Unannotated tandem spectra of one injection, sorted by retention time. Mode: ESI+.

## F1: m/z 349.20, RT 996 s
107.130:6 148.872:8 187.137:7 259.228:7 260.885:6 283.315:11 307.792:6 313.239:30 331.125:100 336.880:8

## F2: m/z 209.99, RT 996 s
100.083:20 127.078:100 128.137:16 173.898:27 181.030:51 191.126:19 192.076:50 193.037:22 194.065:18 195.124:18

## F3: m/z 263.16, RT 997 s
147.008:57 159.020:62 160.964:46 185.153:65 188.983:55 203.111:77 207.049:100 217.082:34 218.107:44 245.135:99

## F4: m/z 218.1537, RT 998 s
127.045:36 143.058:35 143.947:37 160.006:46 169.026:32 170.081:50 177.059:68 187.120:53 188.118:100 203.202:49

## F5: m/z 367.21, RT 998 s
165.017:5 222.998:9 251.273:7 286.147:8 313.286:16 325.781:15 331.260:17 334.058:7 347.025:5 349.066:100

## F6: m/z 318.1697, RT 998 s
176.974:15 203.049:12 205.053:47 217.099:39 232.976:7 259.214:16 262.067:22 273.046:24 290.222:11 300.147:100

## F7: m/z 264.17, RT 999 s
162.071:38 176.226:44 186.161:66 190.033:91 204.121:96 208.222:56 218.124:68 219.255:38 228.260:58 246.077:100

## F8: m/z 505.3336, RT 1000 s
297.161:75 330.077:22 345.000:23 371.705:20 385.419:25 429.034:69 441.117:32 447.222:100 451.079:35 487.343:46

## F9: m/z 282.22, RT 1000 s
134.128:41 196.073:4 200.074:8 210.982:34 236.123:7 263.998:21 265.071:9 265.898:4 267.200:4 282.218:100

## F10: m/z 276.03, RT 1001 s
162.198:5 168.066:12 178.953:9 197.058:13 219.138:10 233.168:7 234.889:100 239.288:7 256.966:22 266.999:18

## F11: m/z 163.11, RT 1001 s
106.934:20 134.980:100

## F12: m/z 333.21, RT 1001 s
142.988:29 151.169:11 203.187:16 269.175:15 273.070:24 276.954:17 288.048:14 297.166:91 311.084:23 315.234:100

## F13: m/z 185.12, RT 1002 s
123.086:6 138.980:6 140.960:5 143.093:11 143.888:59 148.979:19 153.058:15 156.940:6 167.063:100 168.217:4

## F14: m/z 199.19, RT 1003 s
68.897:5 74.022:8 80.962:5 83.991:6 96.930:12 121.991:5 156.974:6 157.966:100 181.182:30 182.056:6

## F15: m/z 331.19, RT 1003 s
151.003:40 191.076:6 199.070:6 243.093:8 267.045:12 271.116:54 285.167:24 295.157:25 299.285:10 313.120:100

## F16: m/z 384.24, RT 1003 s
232.895:11 267.060:29 285.205:11 313.140:64 331.159:50 338.102:14 339.154:14 349.086:63 366.061:31 366.865:100

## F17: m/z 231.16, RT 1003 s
131.069:5 184.974:12 189.239:9 190.095:7 202.134:5 213.069:100

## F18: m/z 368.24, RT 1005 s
200.007:59 286.081:36 297.060:22 305.231:20 310.999:25 327.112:100 332.218:25 350.166:54 351.263:28 358.306:21

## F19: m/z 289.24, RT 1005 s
144.841:19 159.173:14 161.064:15 231.191:42 233.184:30 243.087:22 244.112:28 247.794:58 271.143:100 272.272:15

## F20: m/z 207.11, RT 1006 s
68.909:89 82.932:100 125.002:97 131.006:23 145.069:14 147.022:19 150.974:23 165.111:34 186.065:14 188.999:60

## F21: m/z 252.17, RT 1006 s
168.146:29 193.100:19 198.155:22 202.023:67 207.247:25 211.052:100 222.245:19 224.229:28 234.180:63 235.047:73

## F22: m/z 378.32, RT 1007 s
145.053:10 278.030:4 288.932:25 332.381:8 333.254:6 336.967:4 360.211:19 361.011:100

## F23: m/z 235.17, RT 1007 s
122.898:9 132.989:8 178.995:100 191.122:7 193.918:34 207.012:9 217.132:19 222.984:9

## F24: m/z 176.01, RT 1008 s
99.058:17 112.043:10 117.992:12 129.868:12 146.868:11 155.117:16 158.014:100 161.062:20 166.141:7 166.990:37

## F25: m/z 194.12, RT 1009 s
58.007:5 99.945:8 134.971:37 151.908:12 152.937:100 166.140:6 173.095:9

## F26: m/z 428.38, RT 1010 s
128.888:19 269.127:100 270.024:69 287.990:49 302.185:23 329.312:12 382.234:12 393.019:13 409.974:46 411.101:15

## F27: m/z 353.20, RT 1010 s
197.249:18 215.054:14 229.157:16 274.902:13 299.218:23 307.069:15 308.145:12 317.215:39 321.232:16 335.118:100

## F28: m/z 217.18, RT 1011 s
127.004:35 157.022:23 161.076:15 171.054:37 172.166:39 173.226:11 175.059:22 189.189:19 198.966:100 199.902:25

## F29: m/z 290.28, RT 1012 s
97.875:69 204.879:39 233.968:15 244.788:39 248.988:100 262.070:15 266.973:22 271.742:41 272.326:82 272.865:68

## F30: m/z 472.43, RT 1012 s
251.202:19 260.202:23 283.239:23 344.040:55 375.986:18 398.123:15 405.893:22 409.656:16 427.235:100 455.036:49

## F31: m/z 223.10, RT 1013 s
71.942:6 148.948:100 163.174:8 166.921:32 176.958:91 182.030:33 190.969:10 202.114:7 204.240:8 205.044:48

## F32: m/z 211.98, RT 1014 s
93.937:18 107.049:8 119.071:15 152.117:11 163.016:10 170.069:100 170.892:34 193.188:13 194.053:16 195.073:29

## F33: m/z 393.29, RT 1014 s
148.951:100 149.970:57 150.908:67 166.794:19 168.960:32 196.930:17 279.971:16 280.835:25 336.993:16 375.182:77

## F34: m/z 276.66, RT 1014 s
152.931:20 213.121:14 214.984:11 234.871:100 235.861:14 249.215:11 255.978:16 258.095:11 259.195:29 261.100:15

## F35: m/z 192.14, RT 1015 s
118.925:100 150.048:6 150.958:14

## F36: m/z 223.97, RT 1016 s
120.974:14 148.883:11 164.057:17 165.041:82 177.067:25 182.921:100 203.022:28 205.109:31 206.117:32 207.012:29

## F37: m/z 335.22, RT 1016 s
179.046:7 188.931:4 196.997:6 216.077:5 251.009:4 252.938:11 261.227:5 291.205:8 299.301:64 316.995:100

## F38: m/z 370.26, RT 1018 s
132.857:8 159.101:10 281.119:33 289.219:11 299.223:100 317.250:48 329.059:11 335.064:30 352.283:11 353.177:9

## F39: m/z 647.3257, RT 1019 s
323.308:18 426.695:7 467.282:6 550.293:10 589.274:100 590.194:6 619.171:36 628.556:38 629.145:46 630.229:40

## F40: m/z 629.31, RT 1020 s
249.164:89 305.289:34 332.958:49 335.220:48 403.477:42 411.224:36 431.156:54 449.388:100 583.177:56 611.224:54

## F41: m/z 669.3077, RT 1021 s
365.207:8 507.271:100 508.358:13

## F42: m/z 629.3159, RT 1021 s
193.127:32 229.930:32 232.215:45 268.311:40 306.167:39 450.332:49 572.550:30 583.163:64 611.413:58 612.292:100

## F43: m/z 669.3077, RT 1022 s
365.196:6 507.251:100 508.234:86 509.224:15

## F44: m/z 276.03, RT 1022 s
213.235:5 231.051:5 234.870:100 256.951:4 258.110:17 266.156:6

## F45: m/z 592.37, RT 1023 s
369.287:4 537.517:10 538.243:28 556.318:71 574.276:100

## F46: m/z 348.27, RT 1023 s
136.114:7 257.184:8 265.305:31 271.869:11 279.928:6 294.971:6 306.816:20 311.975:6 330.288:45 331.091:100

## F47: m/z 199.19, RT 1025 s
82.898:6 83.955:5 97.132:4 157.946:100 178.228:11 181.061:30 187.085:6

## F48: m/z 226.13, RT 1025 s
100.098:11 120.925:11 126.991:9 139.102:9 144.155:29 184.997:100 190.060:15 194.213:11 208.064:95 210.172:10

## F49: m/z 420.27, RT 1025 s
161.177:13 306.954:17 324.274:15 325.216:40 342.278:25 343.274:20 360.304:58 374.876:10 384.767:14 402.181:100

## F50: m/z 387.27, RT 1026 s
165.069:18 241.143:11 249.174:5 259.048:12 277.077:66 295.118:29 333.251:19 351.204:44 369.243:100 370.132:5

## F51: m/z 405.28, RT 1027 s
150.909:11 209.060:10 293.082:10 352.244:13 359.048:25 361.003:14 369.080:11 369.998:11 386.850:34 387.478:100

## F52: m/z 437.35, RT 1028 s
169.020:14 257.144:7 321.153:9 377.229:6 382.155:8 391.071:100 391.994:67 395.960:8 406.825:7 419.381:16

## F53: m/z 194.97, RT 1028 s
57.907:5 88.924:6 132.933:5 134.919:24 138.025:6 153.041:13 153.924:100 177.060:9

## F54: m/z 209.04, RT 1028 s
127.025:100 134.990:16 150.008:25 153.068:12 163.079:11 163.968:10 167.121:10 167.961:20 181.200:11 191.036:67

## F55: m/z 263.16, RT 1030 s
146.997:48 156.991:26 159.165:30 161.066:31 185.164:61 189.106:37 203.149:68 207.134:73 217.016:62 245.091:100

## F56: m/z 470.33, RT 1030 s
294.035:14 343.168:8 354.333:11 425.027:6 435.214:7 452.900:100 453.449:44

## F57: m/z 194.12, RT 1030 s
57.927:7 135.013:46 151.903:7 152.853:100 166.143:6 175.995:14

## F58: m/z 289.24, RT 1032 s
215.245:9 223.109:20 228.920:47 231.239:45 233.210:12 243.023:26 247.963:78 253.181:21 271.247:100 272.096:10

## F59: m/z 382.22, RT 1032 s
311.299:9 329.169:28 347.000:100 363.986:4 364.760:36

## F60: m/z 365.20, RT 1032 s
192.931:52 222.105:45 265.128:24 315.248:20 318.917:38 323.785:94 329.195:100 333.008:29 347.086:98 359.214:35

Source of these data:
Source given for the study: sea water
MS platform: TSQ Vantage (Thermo Scientific)
Setting: coastal bay, surface water
Method: reverse phase LC, TSQ Vantage SRM, ESI
Material: surface seawater
Study: MetaboLights MTBLS293 - GNPS Metabolites from surface seawater collected in Narragansett Bay
Tags: sea water
